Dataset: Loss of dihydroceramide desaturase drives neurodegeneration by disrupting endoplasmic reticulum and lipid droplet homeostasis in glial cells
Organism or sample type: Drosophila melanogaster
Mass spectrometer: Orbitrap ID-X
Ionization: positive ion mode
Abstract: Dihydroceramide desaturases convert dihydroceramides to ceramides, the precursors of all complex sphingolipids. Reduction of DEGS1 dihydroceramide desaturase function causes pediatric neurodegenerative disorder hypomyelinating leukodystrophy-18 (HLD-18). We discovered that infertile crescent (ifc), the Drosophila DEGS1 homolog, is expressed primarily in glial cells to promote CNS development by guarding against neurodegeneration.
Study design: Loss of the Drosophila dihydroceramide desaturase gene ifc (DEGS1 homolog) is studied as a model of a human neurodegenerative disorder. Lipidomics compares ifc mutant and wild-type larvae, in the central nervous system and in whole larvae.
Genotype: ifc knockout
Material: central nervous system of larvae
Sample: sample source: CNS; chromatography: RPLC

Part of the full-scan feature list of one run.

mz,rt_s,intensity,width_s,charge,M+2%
922.524,1027,4.4e4,7,-,-
763.527,1028,1.2e5,6,2,-
609.379,1028,4.2e4,3,-,-
1135.800,1028,1.6e5,5,-,-
802.607,1028,1.3e5,7,1,-
1226.791,1028,4.8e4,7,-,-
666.639,1028,2.8e5,13,-,-
789.593,1028,1.3e5,5,-,-
1499.086,1028,9.2e4,6,2,-
851.491,1028,7.0e4,10,-,-
1149.297,1028,4.9e4,6,2,-
663.553,1028,3.9e4,6,-,-
1147.792,1028,3.9e4,8,-,-
1146.289,1029,8.6e4,4,1,-
867.478,1029,7.8e4,8,-,-
1099.804,1029,5.1e4,5,-,-
1226.289,1029,4.9e4,3,-,-
697.653,1029,4.3e4,11,-,-
1157.282,1029,3.8e4,5,2,-
686.629,1030,1.7e5,9,1,-
804.490,1030,1.2e5,16,-,-
921.520,1030,1.1e5,8,-,-
846.499,1030,5.4e4,9,-,-
1237.279,1030,4.5e4,4,1,-
539.163,1030,3.8e4,6,-,-
942.499,1030,1.9e5,10,1,-
851.513,1030,1.1e5,6,1,-
696.650,1031,8.2e4,9,-,-
818.477,1031,4.7e4,10,-,-
868.482,1031,4.1e4,6,-,-
850.487,1031,1.6e5,11,-,-
856.505,1031,1.2e5,10,-,-
980.446,1031,6.5e4,5,1,-
958.467,1031,5.4e4,12,-,-
918.475,1031,4.8e4,10,-,-
846.476,1031,4.4e4,7,1,40
935.465,1031,4.2e4,4,-,-
873.495,1032,2.0e5,6,1,15
964.481,1032,1.2e5,6,1,15
805.494,1032,6.3e4,15,-,-
603.439,1032,3.8e4,9,1,-
986.463,1032,9.1e4,6,1,16
1008.445,1032,4.8e4,4,1,-
587.465,1033,8.5e4,10,1,-
582.509,1033,6.6e4,11,1,-
610.541,1034,3.9e4,6,-,-
1496.090,1035,4.2e4,6,-,-
535.504,1035,4.1e4,7,-,-
1474.111,1036,8.5e4,5,-,-
778.679,1036,7.2e4,5,1,-
715.563,1036,6.5e4,7,-,-
531.351,1036,5.3e4,8,-,-
835.517,1036,4.3e4,8,1,-
1472.103,1037,1.9e5,5,1,-
1494.085,1037,7.8e4,6,1,-
1478.091,1037,5.2e4,6,1,73
815.663,1037,3.1e5,6,1,13
829.679,1037,2.4e5,6,1,16
587.540,1037,2.1e5,6,1,-
550.556,1037,1.9e5,6,1,-
1456.108,1037,1.6e5,4,1,56
1419.125,1037,1.2e5,5,1,39
1435.120,1037,8.7e4,5,1,-
812.511,1037,8.2e4,6,-,-
461.273,1037,4.3e4,16,-,-
729.593,1037,4.1e4,4,-,-
766.513,1037,6.7e4,6,1,-
656.582,1037,6.0e4,10,-,-
726.661,1037,5.7e4,6,1,-
735.538,1038,1.7e5,8,-,-
684.614,1038,1.6e5,8,-,-
697.609,1038,7.2e4,7,-,-
834.493,1038,7.2e4,6,1,-
792.695,1038,6.7e4,5,1,-
683.593,1038,6.6e4,8,-,-
904.522,1038,6.4e4,6,1,-
1441.107,1038,5.5e4,5,1,48
820.516,1038,5.3e4,8,-,-
840.510,1038,4.9e4,7,-,-
889.520,1038,4.2e4,8,-,-
926.504,1038,1.1e5,8,1,-
661.538,1038,5.2e4,7,1,-
775.527,1038,5.1e4,7,-,-
948.486,1039,7.8e4,8,1,-
685.617,1039,7.2e4,7,-,-
970.468,1039,4.9e4,8,-,-
572.395,1039,4.8e4,22,-,-
708.415,1039,4.3e4,3,-,-
857.500,1039,1.2e5,9,1,-
736.542,1039,8.8e4,8,-,-
770.569,1039,5.5e4,7,-,-
788.497,1039,4.3e4,7,-,-
911.502,1039,3.9e4,6,1,-
594.509,1041,1.5e5,5,1,11
664.587,1041,8.1e4,5,1,-
732.553,1041,2.6e5,10,1,15
622.540,1041,1.8e5,5,1,9
599.464,1042,1.0e5,5,-,-
754.535,1042,4.5e4,8,-,-
600.468,1043,7.9e4,9,-,-
754.619,1043,7.7e4,5,1,-
618.513,1043,3.9e4,11,-,-
220.935,1047,1.3e5,29,-,-
418.881,1047,5.2e4,26,-,-
609.528,1048,4.0e4,6,-,-
746.606,1048,1.4e5,9,-,-
608.525,1049,1.0e5,7,-,-
327.895,1049,5.6e4,26,-,-
747.609,1049,6.8e4,7,1,-
264.899,1049,4.6e4,26,-,-
647.536,1050,4.3e4,4,1,-
690.603,1050,7.0e4,5,1,-
649.560,1050,6.4e4,5,-,-
625.480,1050,1.6e5,5,1,13
620.525,1050,1.6e5,6,1,11
661.551,1050,4.8e4,4,1,-
691.487,1051,5.1e4,5,1,-
648.556,1052,1.4e5,6,-,-
752.601,1052,1.4e5,6,1,22
754.536,1052,1.1e5,6,-,-
1070.641,1052,4.1e4,6,1,45
776.517,1053,4.9e4,6,-,-
242.917,1054,1.1e5,27,-,-
755.539,1054,4.6e4,6,1,-
1039.314,1054,2.1e5,6,1,88
1027.323,1054,7.2e4,3,1,86
1049.816,1054,4.7e4,7,-,-
864.266,1055,1.8e5,5,1,59
891.277,1055,1.5e5,5,1,54
905.293,1056,4.4e4,5,-,-
524.910,1056,7.3e4,6,2,-
867.265,1056,5.6e4,5,-,-
584.600,1056,4.6e4,18,-,-
450.431,1057,1.3e5,7,1,-
1048.813,1057,8.0e4,6,-,-
298.347,1057,4.0e4,98,-,-
627.640,1057,1.2e5,5,1,-
611.628,1057,6.1e4,14,-,-
640.662,1057,9.4e4,13,-,-
584.573,1058,1.0e5,5,1,-
585.593,1058,6.7e4,4,1,-
684.614,1058,5.1e4,6,1,-
656.582,1058,3.8e4,7,-,-
762.601,1059,2.0e5,8,1,15
770.569,1059,1.4e5,6,1,-
641.655,1059,7.7e4,5,1,-
581.573,1059,7.7e4,18,1,-
522.525,1059,6.8e4,5,-,-
559.517,1059,1.6e5,14,-,-
610.624,1059,1.2e5,17,-,-
608.525,1059,4.3e4,6,-,-
702.543,1060,1.6e5,6,1,-
678.543,1060,1.4e5,6,1,-
758.569,1060,1.3e5,11,1,-
560.521,1060,6.3e4,14,-,-
539.542,1061,9.1e4,12,-,-
255.945,1061,4.0e4,32,-,-
288.922,1062,4.9e4,27,-,-
305.912,1062,4.1e4,27,-,-
738.624,1063,4.4e4,5,-,-
691.487,1063,5.0e4,7,1,-
538.398,1064,9.7e4,5,-,-
710.593,1064,7.3e4,5,1,-
532.439,1065,2.5e5,5,-,-
561.474,1065,2.2e5,6,1,5
515.413,1065,1.9e5,5,1,7
537.395,1065,2.8e5,5,-,-
602.518,1065,1.1e5,5,1,-
616.533,1065,4.4e4,5,1,-
533.443,1066,7.8e4,6,-,-
573.466,1066,5.2e4,5,1,-
810.598,1066,2.5e5,8,-,-
595.588,1067,1.1e5,19,1,-
895.576,1067,5.9e4,7,1,-
946.468,1067,8.2e4,8,-,-
634.540,1068,6.7e4,6,1,-
895.470,1068,4.4e4,7,-,-
816.510,1068,7.7e4,8,-,-
811.601,1068,1.2e5,7,-,-
812.522,1068,4.4e4,7,-,-
940.452,1068,4.2e4,7,1,-
902.504,1069,1.4e5,6,1,-
880.522,1069,7.9e4,7,1,-
764.496,1069,7.0e4,7,1,-
705.524,1069,4.5e4,5,-,-
639.496,1069,3.8e4,5,-,-
1408.109,1069,2.7e5,5,1,43
1430.090,1069,1.3e5,5,1,42
810.493,1069,1.1e5,7,1,15
1452.072,1069,7.5e4,5,1,50
878.480,1069,4.4e4,6,-,-
1474.055,1069,4.0e4,5,1,42
833.500,1070,2.2e5,8,1,-
924.486,1070,1.0e5,8,1,-
968.450,1070,4.7e4,9,1,-
749.617,1070,4.1e4,5,-,-
962.435,1070,3.8e4,7,-,-
742.514,1070,9.5e4,7,1,-
811.518,1070,7.0e4,8,-,-
805.500,1070,6.4e4,7,-,-
